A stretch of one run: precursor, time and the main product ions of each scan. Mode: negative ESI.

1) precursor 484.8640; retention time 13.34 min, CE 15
big peaks [> 20 %]: 100.9328 112.9850
mid-size peaks [5–20 %]: 180.9745 218.1546 248.9605 266.9538 272.1145 278.0241 281.2484 372.2578

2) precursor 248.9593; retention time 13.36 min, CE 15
big peaks [> 20 %]: 67.0354 82.0612 127.9645 170.9747 179.0257 184.1383 203.8136 205.0543 220.2130 234.0703

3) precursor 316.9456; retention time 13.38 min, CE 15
big peaks [> 20 %]: 112.9857 133.0667 178.0608 180.0456 205.0873 233.0809 251.1273
mid-size peaks [5–20 %]: 191.0697 205.0472 233.0862

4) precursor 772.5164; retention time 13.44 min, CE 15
big peaks [> 20 %]: 158.1353 174.9563 283.2418 327.2299 327.2381 328.2356 462.2938 698.7090 772.5229
mid-size peaks [5–20 %]: 665.1336

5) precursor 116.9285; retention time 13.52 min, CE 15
big peaks [> 20 %]: 82.2711 99.9217 99.9259 101.1754 113.7948
mid-size peaks [5–20 %]: 102.2559

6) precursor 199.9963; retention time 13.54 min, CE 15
big peaks [> 20 %]: 121.0291
mid-size peaks [5–20 %]: 119.0523 133.0286 138.9996 145.0514 147.8914 157.8896 160.0163 165.8711 197.0610

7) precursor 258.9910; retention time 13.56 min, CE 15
big peaks [> 20 %]: 83.9561 95.9532 96.9604 107.0496 135.0454 135.9921 217.8756 239.0623
mid-size peaks [5–20 %]: 93.0351 156.1080

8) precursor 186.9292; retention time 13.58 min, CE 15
big peaks [> 20 %]: 107.0504 116.1077 120.9378 160.3615

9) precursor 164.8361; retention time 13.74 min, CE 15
big peaks [> 20 %]: 104.9280 116.0488 119.9468 136.0427 148.9023

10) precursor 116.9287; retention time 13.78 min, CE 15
big peaks [> 20 %]: 99.9248
mid-size peaks [5–20 %]: 83.9313 92.0269 100.9259 101.9222

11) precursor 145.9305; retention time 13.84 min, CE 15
big peaks [> 20 %]: 83.8772 83.9615 89.0364 106.0428 106.0978 127.8400

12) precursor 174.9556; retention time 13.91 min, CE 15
big peaks [> 20 %]: 86.9767 95.9500 118.9645 130.9648 130.9686

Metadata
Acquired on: Waters SYNAPT G2-S
